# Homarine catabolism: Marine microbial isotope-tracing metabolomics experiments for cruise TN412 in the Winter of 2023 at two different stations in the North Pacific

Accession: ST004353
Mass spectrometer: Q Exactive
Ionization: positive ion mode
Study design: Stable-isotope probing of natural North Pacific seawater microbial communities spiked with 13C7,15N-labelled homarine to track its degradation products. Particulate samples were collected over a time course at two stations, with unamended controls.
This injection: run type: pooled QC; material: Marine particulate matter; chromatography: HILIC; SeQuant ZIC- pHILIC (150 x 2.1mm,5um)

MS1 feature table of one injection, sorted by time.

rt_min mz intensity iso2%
15.92 417.846 3.0e4 -
15.92 491.814 2.8e4 -
15.94 377.882 3.1e4 -
15.94 354.099 2.8e4 -
15.94 264.884 2.7e4 -
16.02 382.837 5.9e4 -
16.02 202.997 5.5e4 -
16.02 216.095 4.7e4 -
16.02 453.864 2.7e4 -
16.02 221.008 2.6e4 -
16.03 228.232 3.1e4 -
16.03 195.959 2.5e4 -
16.05 218.975 1.4e5 -
16.05 207.018 4.1e4 -
16.05 164.971 3.5e4 -
16.05 177.948 3.1e4 -
16.07 105.045 2.7e4 -
16.10 123.041 2.0e5 -
16.13 75.056 1.4e5 -
16.13 260.001 9.4e4 -
16.13 244.024 3.5e4 -
16.13 200.968 2.9e4 -
16.15 217.941 3.3e4 -
16.16 158.913 8.1e4 -
16.16 183.965 5.2e4 -
16.16 319.880 5.2e4 -
16.16 224.979 5.0e4 -
16.16 236.985 4.8e4 -
16.16 338.924 4.3e4 -
16.16 354.026 4.0e4 -
16.16 214.984 2.8e4 -
16.18 240.957 9.4e4 -
16.18 186.953 4.4e4 -
16.24 156.991 3.6e4 -
16.24 451.885 2.7e4 -
16.26 95.050 1.2e5 -
16.28 199.930 6.2e4 -
16.29 341.861 2.3e4 -
16.31 234.077 1.7e5 -
16.34 75.056 1.3e5 -
16.36 308.091 6.9e4 -
16.36 208.935 3.9e4 -
16.42 95.050 1.3e5 -
16.42 189.160 4.8e4 -
16.47 115.964 3.2e4 -
16.55 198.896 4.9e4 -
16.60 88.076 2.3e5 -
16.60 89.035 2.6e4 -
16.62 297.049 4.8e4 -
16.64 269.035 1.4e5 -
16.64 341.104 7.9e4 -
16.70 284.197 3.7e4 -
16.70 223.945 3.5e4 -
16.70 324.077 3.5e4 -
16.72 75.056 1.8e5 -
16.72 116.071 1.6e5 -
16.72 115.087 3.9e4 -
16.72 88.051 3.1e4 -
16.73 114.119 6.1e4 -
16.73 354.051 5.1e4 -
16.73 136.950 3.0e4 -
16.76 400.244 2.8e4 -
16.78 312.041 8.8e4 -
16.80 70.066 9.0e4 -
16.80 383.400 3.5e4 -
16.80 256.166 2.5e4 -
16.80 136.062 2.4e4 -
16.81 72.081 1.3e5 -
16.81 106.087 5.4e4 -
16.81 152.047 5.3e4 -
16.81 129.077 3.7e4 -
16.84 75.100 5.0e4 -
16.89 180.894 1.2e5 -
16.89 278.862 1.0e5 -
16.89 141.113 8.9e4 -
16.89 284.870 8.4e4 -
16.89 204.913 7.9e4 -
16.89 78.956 7.7e4 -
16.89 87.092 7.2e4 -
16.89 382.837 5.6e4 -
16.89 300.844 4.9e4 -
16.89 69.045 4.5e4 -
16.89 306.852 4.4e4 -
16.89 97.076 3.9e4 -
16.89 288.944 3.9e4 -
16.89 220.887 3.8e4 -
16.89 112.087 3.4e4 -
16.89 117.103 3.3e4 -
16.89 76.076 2.8e4 -
16.89 202.917 2.4e4 -
16.91 93.070 5.5e4 -
16.91 77.039 3.9e4 -
17.12 239.923 5.9e4 -
17.18 137.984 8.2e4 -
17.23 238.889 3.8e4 -
17.25 75.056 1.7e5 -
17.26 367.094 1.3e5 -
17.26 60.058 2.4e4 -
17.31 88.076 2.2e5 -
17.31 282.030 8.1e4 -
17.33 75.056 1.7e5 -
17.33 304.860 2.4e4 -
17.33 160.902 2.3e4 -
17.47 112.062 6.0e4 -
17.47 136.950 3.8e4 -
17.49 280.895 2.9e4 -
17.55 100.076 1.3e5 -
17.62 294.952 7.1e4 -
17.62 374.904 3.0e4 -
17.62 353.917 2.4e4 -
17.63 203.956 4.0e4 -
17.63 193.095 3.0e4 -
17.65 358.872 3.3e4 -
17.65 122.097 2.5e4 -
17.66 102.092 1.4e5 -
17.76 313.996 3.8e4 -
17.78 75.056 1.8e5 -
17.78 184.889 3.6e4 -
17.79 62.982 1.2e5 -
17.79 130.933 3.0e4 -
17.81 136.950 3.7e4 -
17.82 256.984 4.5e4 -
17.82 170.068 3.4e4 -
17.82 162.907 3.0e4 -
17.84 168.946 2.9e4 -
17.87 300.923 2.6e4 -
17.94 72.081 1.1e5 -
17.94 77.039 3.6e4 -
18.00 268.893 3.2e4 -
18.01 144.928 1.4e5 -
18.08 123.056 4.1e4 -
18.08 89.108 2.7e4 -
18.11 124.087 1.3e5 -
18.11 162.929 1.1e5 -
18.11 120.972 3.7e4 -
18.14 95.050 1.5e5 -
18.14 275.940 3.7e4 -
18.14 218.896 3.5e4 -
18.14 155.990 2.7e4 -
18.16 77.039 3.6e4 -
18.16 105.074 3.4e4 -
18.19 296.926 6.0e4 -
18.19 234.918 2.3e4 -
18.21 62.982 1.1e5 -
18.21 250.051 3.6e4 -
18.24 75.056 1.8e5 -
18.24 77.039 3.5e4 -
18.25 202.922 8.7e4 -
18.29 186.944 3.3e4 -
18.30 60.045 1.3e5 -
18.32 95.050 1.5e5 -
18.35 174.947 3.4e4 -
18.37 140.986 2.9e4 -
18.38 257.968 3.7e4 -
18.45 120.024 2.0e5 -
18.45 137.984 8.0e4 -
18.46 92.037 2.2e5 -
18.46 102.092 1.4e5 -
18.49 130.086 8.3e4 -
18.49 233.968 3.9e4 -
18.49 178.903 3.6e4 -
18.51 92.037 2.1e5 -
18.56 147.113 1.2e5 -
18.57 274.944 4.4e4 -
18.57 84.081 4.1e4 -
18.61 122.007 4.7e4 -
18.62 92.037 2.1e5 -
18.62 196.967 4.2e4 -
18.72 218.949 7.7e4 -
18.72 297.960 6.7e4 -
18.72 273.960 3.7e4 -
18.72 136.950 3.4e4 -
18.76 214.940 4.2e4 -
18.80 175.981 3.7e4 -
18.84 340.916 2.6e4 -
18.88 200.951 4.4e4 -
18.88 141.983 4.1e4 -
18.88 214.984 3.6e4 -
18.88 280.984 3.5e4 -
18.89 62.982 1.1e5 -
18.89 137.984 8.9e4 -
18.89 186.953 5.3e4 -
18.89 208.935 4.7e4 -
18.91 221.017 7.3e4 -
18.94 200.968 3.6e4 -
18.96 180.964 5.4e4 -
18.96 230.916 2.9e4 -
18.99 193.002 6.3e4 -
18.99 216.095 3.6e4 -
19.00 209.013 2.6e4 -
19.02 139.988 9.5e4 -
19.02 77.039 3.4e4 -
19.04 180.982 3.4e4 -
19.05 100.076 1.3e5 -
19.05 158.986 2.4e4 -
19.10 300.844 9.8e4 -
19.11 112.051 3.0e4 -
19.13 442.867 3.1e4 -
19.13 337.890 2.6e4 -
19.15 319.880 6.9e4 -
